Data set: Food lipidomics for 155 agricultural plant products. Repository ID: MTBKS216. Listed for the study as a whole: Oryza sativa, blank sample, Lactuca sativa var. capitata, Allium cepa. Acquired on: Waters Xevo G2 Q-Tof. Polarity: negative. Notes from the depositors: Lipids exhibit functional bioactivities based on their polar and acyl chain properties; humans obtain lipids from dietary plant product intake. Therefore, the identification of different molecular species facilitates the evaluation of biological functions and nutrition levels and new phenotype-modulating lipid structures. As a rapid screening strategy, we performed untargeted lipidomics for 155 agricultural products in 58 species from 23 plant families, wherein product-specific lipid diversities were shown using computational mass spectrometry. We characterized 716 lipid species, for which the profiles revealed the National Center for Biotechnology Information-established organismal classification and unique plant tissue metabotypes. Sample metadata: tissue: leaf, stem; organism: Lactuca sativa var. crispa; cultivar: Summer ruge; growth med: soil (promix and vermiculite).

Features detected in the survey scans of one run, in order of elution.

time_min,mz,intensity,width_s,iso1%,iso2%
0.04,136.863,2.0e2,1,-,-
0.05,195.812,2.1e2,2,-,-
0.06,210.948,6.8e2,1,-,-
0.06,252.994,2.7e2,2,-,-
0.07,322.710,2.0e2,3,-,-
0.09,210.952,6.5e2,2,-,-
0.09,132.865,3.8e2,2,-,-
0.09,178.976,3.4e2,3,-,-
0.09,278.743,1.7e2,2,-,-
0.10,146.941,3.5e2,2,-,-
0.10,144.884,2.1e2,4,-,-
0.11,221.844,2.0e2,1,-,-
0.11,295.049,1.9e2,1,-,-
0.12,182.921,3.2e2,5,-,-
0.12,256.959,3.1e2,3,-,-
0.12,134.985,1.7e2,3,-,-
0.13,187.865,5.1e2,2,-,-
0.13,142.884,2.6e2,1,-,-
0.13,136.862,1.8e2,2,-,-
0.13,109.042,5.4e2,2,-,-
0.15,180.839,6.0e2,3,-,-
0.16,187.860,7.0e2,2,-,-
0.16,162.843,3.6e2,2,-,-
0.16,136.866,3.0e2,2,-,-
0.17,206.973,2.9e2,2,-,-
0.17,143.867,2.9e2,3,-,-
0.18,182.923,3.1e2,2,-,-
0.18,102.956,2.4e2,1,-,-
0.18,164.835,1.6e2,4,-,-
0.18,121.039,1.6e2,3,-,-
0.18,176.842,6.0e2,7,-,-
0.19,341.050,2.6e2,5,-,-
0.19,168.886,2.6e2,3,-,-
0.20,136.049,2.0e2,1,-,-
0.20,298.999,1.7e2,3,-,-
0.20,295.043,2.8e2,1,-,-
0.21,124.054,3.9e2,2,-,-
0.21,137.009,2.4e2,4,-,-
0.21,210.954,5.2e2,1,-,-
0.21,187.860,4.1e2,2,-,-
0.21,206.971,2.3e2,1,-,-
0.21,136.862,1.9e2,2,-,-
0.22,134.864,2.4e2,1,-,-
0.22,182.920,3.8e2,3,-,-
0.23,180.921,5.9e2,1,-,-
0.23,166.908,1.6e2,2,-,-
0.23,144.879,1.7e2,2,-,-
0.24,481.113,3.4e2,2,-,-
0.24,161.049,2.6e2,1,-,-
0.24,142.886,1.9e2,1,-,-
0.25,114.990,5.3e2,1,-,-
0.25,343.114,3.0e2,2,-,-
0.25,166.997,2.6e2,1,-,-
0.25,145.060,2.1e2,2,-,-
0.25,448.095,1.8e2,5,-,-
0.26,213.093,4.4e2,6,-,-
0.26,162.941,6.8e2,4,-,-
0.26,158.978,5.6e2,2,-,-
0.26,101.026,5.1e2,5,-,-
0.26,129.976,3.4e2,4,-,-
0.26,159.032,2.5e2,4,-,-
0.26,115.003,5.0e2,2,-,-
0.26,145.951,4.9e2,3,-,-
0.26,151.041,4.8e2,3,-,-
0.26,387.117,4.5e2,3,-,-
0.26,225.062,3.8e2,3,-,-
0.26,144.041,1.8e2,3,-,-
0.26,142.883,1.7e2,1,-,-
0.27,145.017,5.7e2,2,-,-
0.27,101.023,5.0e2,3,-,-
0.27,131.035,4.1e2,3,-,-
0.27,431.107,3.7e2,2,-,-
0.27,100.009,3.2e2,2,-,-
0.27,145.013,6.6e2,5,-,-
0.27,431.194,6.6e2,5,-,-
0.27,447.090,5.5e2,6,-,-
0.27,415.199,5.0e2,3,-,-
0.27,411.118,2.8e2,2,-,-
0.27,242.051,2.6e2,2,-,-
0.27,177.024,2.0e2,2,-,-
0.28,411.142,4.2e2,3,-,-
0.28,431.099,3.6e2,5,-,-
0.28,166.057,1.9e2,3,-,-
0.29,111.011,5.4e2,5,-,-
0.29,191.021,1.8e2,3,-,-
0.31,179.036,2.0e2,3,-,-
0.32,195.031,3.5e2,3,-,-
0.32,426.099,3.0e2,3,-,-
0.32,255.031,2.7e2,2,-,-
0.33,397.061,2.0e2,1,-,-
0.33,180.841,7.0e2,4,-,-
0.33,117.020,3.7e2,3,-,-
0.33,226.995,2.7e2,3,-,-
0.33,257.029,2.1e2,2,-,-
0.33,449.224,1.8e2,3,-,-
0.33,422.212,4.7e2,2,-,-
0.33,138.025,4.3e2,2,-,-
0.34,448.185,2.5e2,2,-,-
0.34,134.863,4.4e2,1,-,-
0.34,411.177,3.9e2,1,31,-
0.34,327.219,3.2e2,3,-,-
0.34,134.871,2.4e2,1,-,-
0.35,433.199,3.6e2,2,-,-
0.36,109.039,4.2e2,4,-,-
0.36,174.959,2.3e2,2,-,-
0.37,411.183,2.2e2,2,-,-
0.37,160.844,3.4e2,3,-,-
0.37,324.715,1.6e2,1,-,-
0.37,141.869,1.7e2,3,-,-
0.39,329.234,2.7e2,2,-,-
0.39,189.855,2.1e2,3,-,-
0.39,256.950,2.6e2,3,-,-
0.40,439.112,1.6e2,1,-,-
0.40,206.970,3.4e2,3,-,-
0.40,139.902,3.1e2,2,-,-
0.40,227.127,2.8e2,6,-,-
0.40,137.008,2.8e2,3,-,-
0.40,183.142,2.3e2,2,-,-
0.40,142.886,2.0e2,2,-,-
0.40,320.716,1.6e2,3,-,-
0.40,206.974,7.0e2,3,-,-
0.40,146.940,4.2e2,3,-,-
0.40,232.769,4.1e2,2,-,-
0.40,228.981,3.1e2,3,-,-
0.40,159.886,2.9e2,2,-,-
0.40,234.762,2.9e2,2,-,-
0.40,230.769,2.5e2,2,-,-
0.41,102.949,5.4e2,3,-,-
0.41,190.926,3.8e2,2,-,-
0.41,178.978,3.0e2,5,-,-
0.41,136.863,2.9e2,2,-,-
0.42,106.040,5.2e2,2,-,-
0.42,162.980,2.3e2,2,-,-
0.42,184.920,2.9e2,2,-,-
0.42,102.953,2.8e2,2,-,-
0.42,458.998,2.6e2,2,-,-
0.44,211.138,4.9e2,4,-,-
0.45,206.976,4.4e2,2,-,-
0.45,341.049,1.8e2,6,-,-
0.45,299.006,2.6e2,2,-,-
0.45,210.950,4.0e2,3,-,-
0.46,109.041,5.4e2,4,-,-
0.46,187.861,6.9e2,5,-,-
0.46,106.042,2.8e2,3,-,-
0.47,141.869,3.2e2,5,-,-
0.47,253.145,2.1e2,2,-,-
0.47,197.812,1.8e2,3,-,-
0.48,189.860,3.6e2,5,-,-
0.48,164.839,2.5e2,2,-,-
0.49,214.884,1.5e2,2,-,-
0.49,162.840,3.6e2,7,-,-
0.50,211.133,2.9e2,6,-,-
0.50,210.952,6.0e2,1,-,-
0.50,276.739,1.9e2,3,-,-
0.51,329.113,1.8e2,2,-,-
0.51,214.151,3.8e2,2,-,-
0.52,219.845,3.3e2,7,-,-
0.52,195.814,2.4e2,2,-,-
0.52,206.971,2.5e2,3,-,-
0.53,255.822,2.0e2,1,-,-
0.54,141.868,4.6e2,3,-,-
0.54,182.924,4.2e2,3,-,-
0.54,253.141,1.6e2,2,-,-
0.54,137.008,2.4e2,2,-,-
0.54,206.975,2.4e2,2,-,-
0.55,341.054,3.0e2,3,-,-
0.55,144.883,3.4e2,2,-,-
0.55,189.860,3.1e2,2,-,-
0.55,322.715,2.5e2,5,-,-
0.55,168.905,2.0e2,3,-,-
0.56,162.839,5.6e2,3,-,-
0.56,299.005,1.7e2,2,-,-
0.58,182.922,4.4e2,6,-,-
0.58,164.835,3.5e2,2,-,-
0.58,178.978,1.8e2,2,-,-
0.59,322.716,2.8e2,2,-,-
0.59,141.871,3.4e2,3,-,-
0.60,182.925,4.3e2,2,-,-
0.60,164.840,1.5e2,2,-,-
0.61,180.924,5.0e2,2,-,-
0.61,299.000,2.5e2,1,-,-
0.61,205.941,2.2e2,4,-,-
0.61,134.868,3.7e2,3,-,-
0.61,136.863,3.5e2,2,-,-
0.61,575.315,3.0e2,2,-,-
0.61,141.867,3.0e2,3,-,-
0.62,102.951,1.6e2,2,-,-
0.62,206.971,2.6e2,3,-,-
0.62,120.052,2.0e2,2,-,-
0.62,168.888,1.9e2,6,-,-
0.63,189.860,2.7e2,2,-,-
0.63,144.880,1.5e2,3,-,-
0.63,320.718,2.5e2,1,-,-
0.63,695.457,1.8e2,3,-,-
0.63,166.906,2.5e2,1,-,-
0.64,197.812,2.7e2,3,-,-
0.64,318.717,1.5e2,2,-,-
0.65,214.882,3.6e2,1,-,-
0.65,143.866,2.0e2,3,-,-
0.65,164.832,3.0e2,1,-,-
0.65,341.048,1.9e2,3,-,-
0.66,102.949,1.8e2,3,-,-
0.66,134.864,4.7e2,6,-,-
0.66,187.864,3.7e2,2,-,-
0.67,320.711,3.4e2,2,-,-
0.67,137.013,2.5e2,1,-,-
0.67,322.717,2.4e2,2,-,-
0.68,293.174,5.3e2,2,-,-
0.68,162.841,5.0e2,3,-,-
0.68,178.976,2.4e2,2,-,-
0.68,195.814,2.0e2,1,-,-
0.68,164.837,1.7e2,2,-,-
0.68,106.043,1.6e2,1,-,-
0.68,189.860,2.7e2,2,-,-
0.69,141.868,2.9e2,3,-,-
0.69,219.845,2.8e2,2,-,-
0.69,162.839,5.2e2,3,-,-
0.69,276.742,2.9e2,4,-,-
0.72,197.805,4.0e2,1,-,-
0.72,219.845,2.6e2,1,-,-
0.72,295.050,1.7e2,3,-,-
0.73,206.976,2.5e2,1,-,-
0.73,276.736,1.9e2,1,-,-
0.74,299.006,2.2e2,2,-,-
0.75,210.951,6.2e2,4,-,-
0.75,168.890,2.4e2,2,-,-
0.75,132.874,1.9e2,2,-,-
0.76,341.048,3.2e2,7,-,-
0.76,322.717,2.4e2,1,-,-
0.76,320.717,2.1e2,3,-,-
0.76,141.870,3.8e2,8,-,-
0.76,184.952,3.5e2,2,-,-
0.76,182.921,3.4e2,8,-,-
0.76,182.840,1.6e2,3,-,-
0.77,136.864,3.2e2,4,-,-
0.77,256.954,2.8e2,3,-,-
0.78,160.842,6.1e2,5,-,-
0.78,189.859,3.7e2,2,-,-
0.78,341.048,3.2e2,7,-,-
0.78,293.179,4.3e2,3,-,-
0.79,134.865,5.7e2,3,-,-
0.79,180.926,4.4e2,3,-,-
0.80,141.869,4.1e2,4,-,-
0.80,256.957,2.9e2,4,-,-
0.80,206.975,2.3e2,4,-,-
0.80,221.842,2.2e2,3,-,-
0.81,219.850,3.0e2,3,-,-
0.81,132.868,6.4e2,3,-,-
0.81,160.845,3.4e2,2,-,-
0.81,293.175,2.7e2,4,-,-
0.81,136.867,2.3e2,2,-,-
0.82,320.718,3.2e2,2,-,-
0.82,178.973,1.9e2,3,-,-
0.82,123.060,2.1e2,1,-,-
0.82,189.858,4.0e2,1,-,-
0.83,160.841,5.9e2,6,-,-
0.83,137.021,1.7e2,1,-,-
0.83,182.960,2.4e2,2,-,-
0.84,197.808,1.8e2,3,-,-
0.84,109.041,5.3e2,5,-,-
0.85,106.043,2.4e2,2,-,-
0.85,278.741,1.7e2,2,-,-
0.85,219.840,2.6e2,1,-,-
0.86,253.001,1.7e2,2,-,-
0.87,341.052,2.5e2,2,-,-
0.87,164.836,2.1e2,2,-,-
0.87,180.840,6.7e2,15,-,-
0.87,291.197,2.8e2,7,-,-
0.87,189.856,3.7e2,2,-,-
0.88,276.741,2.6e2,3,-,-
0.88,146.940,2.1e2,2,-,-
0.88,184.953,2.0e2,2,-,-
0.88,102.951,1.5e2,2,-,-
0.89,206.975,2.3e2,3,-,-
0.89,671.475,4.3e2,2,-,-
0.90,141.868,3.2e2,2,-,-
0.91,187.862,6.6e2,2,-,-
0.91,265.151,3.1e2,3,-,-
0.91,168.888,1.9e2,3,-,-
0.92,137.007,2.2e2,1,-,-
0.92,189.859,4.0e2,3,-,-
0.92,134.867,3.9e2,3,-,-
0.92,320.717,3.6e2,1,-,-
0.93,162.837,4.6e2,2,-,-
0.93,187.858,4.3e2,2,-,-
0.93,180.924,6.4e2,4,-,-
0.93,143.865,2.6e2,7,-,-
0.93,106.039,2.3e2,1,-,-
0.94,182.919,5.6e2,4,-,-
0.94,197.810,3.0e2,3,-,-
0.94,320.707,2.8e2,2,-,-
0.94,239.074,1.8e2,2,-,-
0.94,132.869,4.7e2,3,-,-
0.94,252.991,2.7e2,1,-,-
0.95,182.956,3.2e2,2,-,-
0.95,144.880,2.0e2,5,-,-
0.95,178.981,3.6e2,2,-,-
0.95,695.457,2.3e2,5,-,-
0.96,221.840,2.2e2,4,-,-
0.97,214.880,2.6e2,3,-,-
0.97,168.883,1.6e2,2,-,-
0.97,210.947,5.7e2,3,-,-
0.97,132.873,1.8e2,3,-,-
0.97,219.845,4.0e2,3,-,-
0.97,189.858,3.3e2,1,-,-
0.98,106.041,4.3e2,1,-,-
0.98,203.940,1.7e2,2,-,-
0.98,136.864,2.2e2,5,-,-
0.99,141.867,3.5e2,5,-,-
0.99,239.066,2.0e2,2,-,-
0.99,299.006,1.8e2,2,-,-
0.99,205.941,1.8e2,1,-,-
0.99,164.840,2.0e2,2,-,-
0.99,169.877,1.6e2,1,-,-
0.99,134.864,5.0e2,1,-,-
1.00,189.861,3.1e2,4,-,-
1.00,180.841,7.0e2,6,-,-
1.00,187.861,3.8e2,3,-,-
1.01,137.010,1.8e2,1,-,-
1.01,322.707,3.8e2,2,-,-
1.01,182.921,2.8e2,10,-,-
1.02,132.872,2.0e2,2,-,-
1.02,306.936,1.7e2,1,-,-
1.02,297.158,5.6e2,4,-,-
1.03,206.974,3.6e2,2,-,-
1.03,197.807,3.3e2,2,-,-
1.03,168.888,2.2e2,2,-,-
1.03,322.720,2.6e2,2,-,-
1.04,134.867,4.4e2,2,-,-
1.04,320.721,1.7e2,2,-,-
1.04,132.869,4.3e2,1,-,-
1.04,219.846,4.3e2,3,-,-
1.05,214.882,2.1e2,5,-,-
1.05,322.715,2.9e2,2,-,-
1.06,109.041,6.5e2,7,-,-
1.06,178.983,4.1e2,1,-,-
1.08,144.881,2.6e2,5,-,-
1.08,162.839,6.2e2,6,-,-
1.08,134.862,2.7e2,4,-,-
1.08,221.841,2.1e2,4,-,-
1.08,197.810,3.1e2,4,-,-
1.09,256.956,1.7e2,1,-,-
1.10,143.863,3.3e2,2,-,-
1.10,206.973,2.1e2,4,-,-
1.10,174.957,2.2e2,1,-,-
1.10,695.464,1.6e2,2,-,-
1.11,322.714,2.8e2,6,-,-
1.11,219.841,2.8e2,3,-,-
1.11,671.463,2.4e2,4,-,-
1.11,252.997,2.4e2,3,-,-
1.11,141.870,4.6e2,2,-,-
1.11,164.835,2.1e2,3,-,-
1.12,162.839,3.9e2,3,-,-
1.13,256.960,1.8e2,2,-,-
1.13,182.834,2.5e2,2,-,-
1.13,341.048,4.0e2,2,-,-
1.14,110.037,1.8e2,2,-,-
1.14,168.887,1.6e2,4,-,-
1.14,210.951,4.6e2,3,-,-
1.15,136.863,1.8e2,3,-,-
1.15,141.870,3.5e2,2,-,-
1.16,221.845,3.3e2,3,-,-
1.16,295.049,2.5e2,3,-,-
1.16,671.471,1.7e2,1,-,-
1.17,144.879,5.7e2,1,-,-
1.17,206.970,1.6e2,1,-,-
1.17,195.811,3.8e2,1,-,-
1.17,194.083,1.8e2,4,-,-
1.17,203.939,1.8e2,2,-,-
1.18,197.805,2.7e2,2,-,-
1.18,143.867,2.6e2,8,-,-
1.18,142.879,2.2e2,3,-,-
1.18,180.925,3.7e2,4,-,-
1.19,187.866,4.0e2,3,-,-
1.19,178.976,2.0e2,2,-,-
1.19,143.862,1.6e2,3,-,-
1.19,187.863,4.0e2,2,-,-
1.19,695.476,1.7e2,2,-,-
1.20,341.050,3.2e2,2,-,-
1.20,219.844,2.2e2,2,-,-
1.20,299.005,1.8e2,3,-,-
1.21,142.885,2.2e2,2,-,-
1.21,182.918,2.9e2,3,-,-
1.21,261.896,2.3e2,3,-,-
1.21,197.808,1.5e2,2,-,-
1.22,141.869,4.1e2,4,-,-
1.22,320.718,3.2e2,5,-,-
1.23,293.215,2.3e2,1,-,-
1.23,221.843,2.8e2,4,-,-
1.24,178.979,3.4e2,2,-,-
1.24,143.866,2.8e2,2,-,-
1.24,199.805,2.0e2,3,-,-
1.25,773.334,2.8e2,2,-,-
1.25,187.861,6.6e2,5,-,-
1.26,298.999,1.7e2,1,-,-
1.26,194.080,1.6e2,2,-,-
1.26,178.972,3.7e2,2,-,-
1.26,219.845,2.5e2,2,-,-
1.26,144.884,1.9e2,3,-,-
1.27,722.369,6.0e2,6,-,-
